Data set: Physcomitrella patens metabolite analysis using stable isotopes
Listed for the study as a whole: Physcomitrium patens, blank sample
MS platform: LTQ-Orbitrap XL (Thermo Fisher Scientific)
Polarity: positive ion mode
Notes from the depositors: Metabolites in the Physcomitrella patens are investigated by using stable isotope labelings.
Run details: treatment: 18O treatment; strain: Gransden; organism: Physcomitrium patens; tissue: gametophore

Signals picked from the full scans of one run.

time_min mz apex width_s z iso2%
5.22 678.706 1.0e5 7 - -
5.22 594.745 1.0e5 7 - -
5.22 846.629 8.9e4 7 - -
5.22 426.822 7.5e4 10 - -
5.22 192.910 6.9e4 13 - -
5.22 194.033 6.6e4 12 - -
5.22 201.089 5.8e4 19 - -
5.22 342.861 5.4e4 8 - -
5.22 258.899 5.3e4 8 - -
5.22 287.162 2.6e4 19 - -
5.25 122.926 1.6e5 11 - -
5.25 276.872 1.4e5 12 - -
5.25 360.833 1.4e5 7 - -
5.25 1032.525 1.3e5 7 - -
5.25 787.628 1.2e5 7 1 -
5.25 1030.526 1.2e5 7 - -
5.25 913.570 9.9e4 7 1 -
5.25 829.609 9.4e4 7 1 -
5.25 871.589 8.9e4 7 1 -
5.25 762.668 8.8e4 7 - -
5.25 745.647 8.6e4 7 1 -
5.25 786.629 7.3e4 7 - -
5.25 703.667 7.3e4 7 - -
5.25 752.635 7.1e4 7 - -
5.25 231.989 7.1e4 12 - -
5.25 1116.486 7.0e4 7 - -
5.25 870.590 6.8e4 7 - -
5.25 828.609 6.7e4 7 - -
5.25 290.853 6.7e4 11 - -
5.25 702.667 6.5e4 7 - -
5.25 997.532 6.1e4 7 1 -
5.25 1114.488 6.1e4 7 - -
5.25 956.550 6.0e4 7 - -
5.25 866.599 6.0e4 7 - -
5.25 782.638 5.7e4 7 - -
5.25 698.676 5.1e4 7 - -
5.25 122.929 5.0e4 11 - -
5.25 950.560 4.9e4 7 - -
5.25 661.686 4.9e4 7 - -
5.25 315.950 4.4e4 10 - -
5.25 660.687 4.3e4 7 - -
5.25 1034.524 4.0e4 7 - -
5.25 399.911 4.0e4 10 - -
5.25 651.795 4.0e4 7 - -
5.25 567.834 3.5e4 7 - -
5.25 530.754 3.3e4 7 - -
5.25 321.219 1.8e4 19 - -
5.28 294.844 1.6e5 11 - -
5.28 630.689 1.4e5 9 - -
5.28 882.572 1.4e5 9 - -
5.28 753.634 1.3e5 7 1 -
5.28 168.930 1.3e5 11 - -
5.28 714.650 1.3e5 9 - -
5.28 798.611 1.2e5 9 - -
5.28 462.766 1.2e5 9 - -
5.28 214.840 1.2e5 11 - -
5.28 837.596 1.1e5 9 1 -
5.28 227.116 1.0e5 9 - -
5.28 966.534 1.0e5 9 - -
5.28 364.791 9.3e4 5 - -
5.28 1132.460 8.5e4 5 - -
5.28 921.557 7.9e4 7 - -
5.28 1050.496 7.4e4 5 - -
5.28 378.805 6.4e4 9 - -
5.28 1130.462 6.0e4 7 - -
5.28 554.644 5.7e4 9 - -
5.28 196.868 5.3e4 9 - -
5.28 280.830 5.2e4 9 - -
5.28 210.882 4.9e4 11 - -
5.28 311.077 4.2e4 7 - -
5.31 382.763 1.6e5 7 - -
5.31 298.802 1.5e5 7 - -
5.31 122.922 1.4e5 5 - -
5.31 290.840 5.4e4 7 - -
5.31 206.881 5.1e4 7 - -
5.31 290.857 4.8e4 7 - -
5.31 206.890 4.3e4 11 - -
5.31 122.919 3.3e4 7 - -
5.31 578.568 3.2e4 19 - -
5.31 126.921 3.1e4 9 - -
5.31 188.623 3.0e4 14 - -
5.31 578.651 2.7e4 16 - -
5.31 578.621 2.4e4 28 - -
5.31 409.271 1.9e4 21 - -
5.34 838.760 1.5e5 7 - -
5.34 508.871 1.3e5 9 - -
5.34 402.980 1.2e5 7 - -
5.34 470.915 1.1e5 7 - -
5.34 319.018 1.1e5 7 - -
5.34 486.941 1.0e5 7 - -
5.34 760.756 9.9e4 7 - -
5.34 299.034 9.6e4 7 - -
5.34 122.927 5.8e4 9 - -
5.34 510.870 4.4e4 7 - -
5.34 209.105 3.8e4 17 - -
5.34 261.146 3.6e4 7 - -
5.34 195.064 3.2e4 7 - -
5.34 188.629 3.2e4 19 - -
5.34 188.625 2.7e4 22 - -
5.34 188.644 2.4e4 16 - -
5.34 578.546 2.0e4 14 - -
5.37 523.110 1.5e5 5 - -
5.37 418.018 9.4e4 5 - -
5.37 175.125 9.3e4 9 - -
5.37 175.111 5.7e4 7 - -
5.37 424.910 4.8e4 7 - -
5.37 130.097 4.1e4 5 - -
5.37 116.071 4.1e4 7 - -
5.37 388.952 3.1e4 7 - -
5.40 380.062 1.7e5 7 - -
5.40 485.154 1.5e5 7 - -
5.40 522.878 3.9e4 7 - -
5.40 293.117 3.2e4 7 - -
5.40 218.150 3.1e4 7 - -
5.40 147.062 2.4e4 5 - -
5.43 440.074 1.6e5 7 - -
5.43 122.071 1.4e5 7 - -
5.43 446.966 1.2e5 7 - -
5.43 433.193 8.2e4 9 - -
5.43 176.884 5.6e4 5 - -
5.43 348.766 5.5e4 7 - -
5.43 308.159 4.3e4 7 - -
5.43 129.576 3.1e4 7 - -
5.43 109.579 2.9e4 7 - -
5.43 305.148 2.1e4 7 - -
5.43 442.078 1.8e4 7 - -
5.45 409.010 1.7e5 7 - -
5.45 310.810 1.6e5 7 - -
5.45 265.103 1.3e5 8 - -
5.45 286.140 1.2e5 10 1 -
5.45 138.581 9.6e4 8 - -
5.45 273.086 8.1e4 7 - -
5.45 272.854 7.2e4 7 - -
5.45 136.931 7.1e4 7 - -
5.45 538.041 6.5e4 5 - -
5.45 276.155 5.6e4 8 - -
5.45 154.134 5.2e4 7 - -
5.45 289.880 5.1e4 7 - -
5.45 153.581 5.0e4 7 - -
5.45 153.957 4.9e4 8 - -
5.45 144.075 4.6e4 8 - -
5.45 304.142 2.6e4 7 - -
5.45 198.119 2.4e4 7 - -
5.45 201.993 2.3e4 14 - -
5.45 215.103 2.1e4 7 - -
5.45 337.172 1.9e4 8 - -
5.48 265.119 1.7e5 12 1 87
5.48 133.558 1.3e5 8 - -
5.48 401.035 1.1e5 7 - -
5.48 214.086 9.8e4 8 - -
5.48 265.097 9.1e4 12 - -
5.48 265.124 8.8e4 10 - -
5.48 179.070 5.3e4 10 - -
5.48 141.959 4.6e4 17 - -
5.48 230.635 3.9e4 7 - -
5.48 265.087 3.3e4 12 - -
5.48 265.136 3.3e4 10 - -
5.48 277.151 3.0e4 10 - -
5.48 537.191 2.9e4 7 - -
5.48 265.146 2.4e4 8 - -
5.48 265.079 2.3e4 10 - -
5.48 241.031 2.1e4 8 - -
5.48 222.091 2.0e4 7 - -
5.48 284.942 1.7e4 7 - -
5.51 623.110 1.2e5 10 1 -
5.51 299.117 1.1e5 10 1 -
5.51 427.165 9.2e4 10 1 -
5.51 373.030 5.9e4 8 - -
5.51 232.980 5.8e4 16 - -
5.51 461.047 5.3e4 7 - -
5.51 363.079 4.5e4 7 - -
5.51 134.559 4.4e4 10 - -
5.51 434.916 4.1e4 8 - -
5.51 759.033 4.1e4 7 - -
5.51 155.570 3.6e4 10 - -
5.51 533.116 3.2e4 7 - -
5.51 283.122 2.8e4 8 - -
5.51 414.104 1.7e4 14 - -
5.54 335.074 1.7e5 9 - -
5.54 278.064 1.4e5 9 - -
5.54 525.142 1.2e5 7 - -
5.54 160.576 1.2e5 10 - -
5.54 225.016 9.7e4 9 - -
5.54 179.982 6.4e4 9 - -
5.54 435.149 5.7e4 8 - -
5.54 521.067 5.1e4 7 - -
5.54 277.950 4.5e4 7 - -
5.54 463.132 3.8e4 9 - -
5.54 602.066 3.7e4 7 - -
5.54 137.573 3.3e4 9 - -
5.54 559.023 1.9e4 7 - -
5.54 265.169 1.8e4 8 - -
5.54 578.576 1.8e4 12 - -
5.56 247.069 1.6e5 9 - -
5.56 283.045 1.1e5 7 - -
5.56 133.064 1.0e5 14 - -
5.56 144.006 9.9e4 7 - -
5.56 106.052 6.5e4 7 - -
5.56 502.003 5.1e4 7 - -
5.56 566.090 5.0e4 7 - -
5.56 476.092 2.6e4 7 - -
5.56 275.053 2.2e4 11 - -
5.56 163.071 1.9e4 7 - -
5.56 471.993 1.8e4 7 - -
5.59 596.101 1.3e5 7 - -
5.59 440.116 1.1e5 9 - -
5.59 171.017 9.5e4 9 - -
5.59 467.127 9.5e4 7 - -
5.59 569.090 9.2e4 7 - -
5.59 534.110 8.8e4 7 - -
5.59 372.047 8.7e4 7 - -
5.59 332.145 8.3e4 9 - -
5.59 260.053 8.2e4 7 - -
5.59 309.060 7.4e4 7 - -
5.59 133.065 6.5e4 9 - -
5.59 399.145 6.0e4 9 - -
5.59 626.110 5.9e4 7 - -
5.59 268.103 5.4e4 11 - -
5.59 512.070 4.9e4 5 - -
5.59 166.576 4.8e4 7 - -
5.59 145.119 4.4e4 9 - -
5.59 213.097 4.1e4 7 - -
5.59 133.052 3.8e4 11 - -
5.59 624.198 3.8e4 7 - -
5.59 380.095 3.6e4 7 - -
5.59 240.108 3.4e4 9 - -
5.59 133.049 3.2e4 12 - -
5.59 133.048 3.2e4 7 - -
5.59 133.071 2.6e4 5 - -
5.59 180.087 1.9e4 12 - -
5.59 450.183 1.8e4 5 - -
5.59 133.040 1.7e4 10 - -
5.59 133.084 1.7e4 12 - -
5.62 336.070 1.6e5 11 - -
5.62 423.101 1.5e5 7 - -
5.62 396.090 1.4e5 7 - -
5.62 286.113 1.3e5 7 - -
5.62 143.063 1.1e5 7 - -
5.62 363.082 1.1e5 7 - -
5.62 448.166 6.5e4 7 - -
5.62 133.067 5.6e4 9 - -
5.62 528.133 4.0e4 9 - -
5.62 475.177 3.9e4 7 - -
5.62 382.075 3.8e4 7 - -
5.62 181.071 3.4e4 7 - -
5.62 158.961 3.4e4 21 - -
5.62 156.077 3.4e4 10 - -
5.62 133.069 3.1e4 14 - -
5.62 219.027 3.1e4 7 - -
5.62 133.068 2.9e4 10 - -
5.62 133.075 2.4e4 12 - -
5.62 651.209 2.2e4 7 - -
5.62 262.041 1.9e4 14 - -
5.62 133.072 1.9e4 14 - -
5.66 285.119 1.6e5 9 - -
5.66 204.027 1.5e5 7 - -
5.66 189.135 1.5e5 7 - -
5.66 186.956 1.1e5 21 - -
5.66 216.063 8.8e4 9 - -
5.66 231.038 8.0e4 8 - -
5.66 281.621 5.9e4 7 - -
5.66 150.076 5.8e4 7 - -
5.66 238.928 4.7e4 15 - -
5.66 562.235 4.2e4 10 - -
5.66 336.079 3.7e4 9 - -
5.66 273.037 3.5e4 10 - -
5.66 277.139 3.1e4 10 - -
5.66 291.048 2.4e4 7 - -
5.66 699.116 2.2e4 8 - -
5.66 239.936 2.2e4 12 - -
5.66 259.021 1.8e4 7 - -
5.68 391.182 1.5e5 8 1 -
5.68 630.995 9.9e4 5 - -
5.68 560.029 9.1e4 5 - -
5.68 266.098 9.0e4 7 - -
5.68 533.018 7.2e4 7 - -
5.68 359.014 7.2e4 8 - -
5.68 239.087 6.8e4 7 - -
5.68 462.052 6.4e4 5 - -
5.68 291.907 4.9e4 13 - -
5.68 426.992 4.8e4 7 - -
5.68 416.873 4.3e4 5 - -
5.68 100.988 4.1e4 12 - -
5.68 348.857 3.1e4 8 - -
5.68 441.100 3.0e4 14 - -
5.68 578.198 2.2e4 10 - -
5.71 147.083 1.7e5 8 - -
5.71 196.095 1.5e5 10 2 -
5.71 279.130 1.2e5 8 1 -
5.71 561.013 1.2e5 8 - -
5.71 392.915 1.1e5 7 - -
5.71 658.990 1.1e5 6 - -
5.71 267.082 1.0e5 8 - -
5.71 427.976 9.9e4 7 - -
5.71 671.038 9.2e4 7 - -
5.71 463.036 8.8e4 6 - -
5.71 475.084 7.9e4 8 - -
5.71 147.087 7.6e4 12 - -
5.71 525.953 7.1e4 7 - -
5.71 573.060 7.0e4 7 - -
5.71 147.065 6.4e4 6 - -
5.71 147.063 5.3e4 12 - -
5.71 147.089 5.2e4 10 - -
5.71 329.999 5.2e4 8 - -
5.71 546.050 5.1e4 7 - -
5.71 282.050 5.1e4 7 - -
5.71 478.963 4.3e4 10 - -
5.71 364.065 4.1e4 7 - -
5.71 769.015 4.0e4 6 - -
5.71 147.052 4.0e4 8 - -
5.71 211.583 3.8e4 7 - -
5.71 437.117 3.6e4 8 - -
5.71 490.892 3.3e4 7 - -
5.71 446.835 3.1e4 7 - -
5.71 448.073 3.1e4 6 - -
5.71 556.128 2.7e4 10 - -
5.71 156.042 2.7e4 8 - -
5.71 252.119 2.4e4 6 - -
5.71 288.095 2.2e4 10 - -
5.71 578.379 2.2e4 15 - -
5.71 685.113 1.8e4 8 - -
5.74 378.091 1.5e5 8 - -
5.74 783.031 1.4e5 8 - -
5.74 476.068 1.3e5 8 - -
5.74 769.999 1.1e5 6 - -
5.74 916.070 9.0e4 7 - -
5.74 365.059 7.2e4 6 - -
5.74 428.120 7.0e4 8 - -
5.74 245.053 7.0e4 10 - -
5.74 101.071 6.8e4 8 - -
5.74 134.047 6.3e4 12 - -
5.74 817.107 6.0e4 6 - -
5.74 147.092 5.9e4 8 - -
5.74 441.007 5.7e4 8 - -
5.74 867.977 5.6e4 6 - -
5.74 526.096 5.0e4 8 - -
5.74 147.095 4.5e4 10 - -
5.74 147.050 4.4e4 8 - -
5.74 147.102 4.4e4 7 - -
5.74 134.040 4.3e4 6 - -
5.74 147.111 4.0e4 5 - -
5.74 378.081 3.9e4 8 - -
5.74 428.213 3.9e4 20 - -
5.74 915.085 3.9e4 6 - -
5.74 476.059 3.8e4 6 - -
5.74 197.745 3.7e4 15 - -
5.74 147.055 3.6e4 10 - -
5.74 147.113 3.6e4 8 - -
5.74 576.940 3.5e4 8 - -
5.74 188.633 3.4e4 13 - -
5.74 719.130 3.4e4 6 - -
5.74 130.047 3.0e4 12 - -
5.74 147.112 3.0e4 7 - -
5.74 188.615 2.9e4 22 - -
5.74 188.640 2.7e4 34 - -
5.74 188.610 2.7e4 13 - -
5.74 130.045 2.7e4 7 - -
5.74 578.295 2.5e4 10 - -
5.74 350.085 2.5e4 8 - -
5.74 578.309 2.4e4 17 - -
5.74 578.355 2.1e4 42 - -
5.74 578.470 2.1e4 22 - -
5.74 489.193 2.0e4 7 - -
5.74 188.602 1.7e4 30 - -
5.74 578.411 1.7e4 40 - -
5.76 147.071 1.7e5 8 - -
5.76 929.100 1.7e5 7 - -
5.76 391.113 1.1e5 10 - -
5.76 713.132 1.1e5 8 - -
5.76 1027.077 9.6e4 7 - -
5.76 977.193 9.5e4 7 - -
5.76 147.062 9.5e4 10 - -
5.76 147.067 9.3e4 10 - -
5.76 147.085 8.7e4 10 - -
5.76 147.090 7.5e4 10 - -
5.76 569.159 7.3e4 8 - -
5.76 330.143 6.7e4 8 - -
5.76 147.058 5.9e4 8 - -
5.76 147.093 5.7e4 10 - -
5.76 147.087 4.8e4 15 - -
5.76 147.097 4.6e4 7 - -
5.76 134.049 4.2e4 10 - -
5.76 625.032 3.6e4 7 - -
5.76 177.087 3.6e4 10 - -
5.76 188.626 3.5e4 28 - -
5.76 188.637 3.4e4 26 - -
5.76 723.010 3.4e4 7 - -
5.76 188.618 3.3e4 32 - -
5.76 188.630 3.2e4 32 - -
5.76 134.040 3.2e4 12 - -
5.76 147.284 3.1e4 10 - -
5.76 578.366 3.0e4 8 - -
5.76 530.055 2.9e4 7 - -
5.76 494.927 2.9e4 6 - -
5.76 188.032 2.8e4 10 - -
5.76 578.274 2.7e4 10 - -
5.76 188.646 2.6e4 17 - -
5.76 104.109 2.6e4 7 - -
5.76 188.607 2.4e4 13 - -
5.76 377.096 2.3e4 10 - -
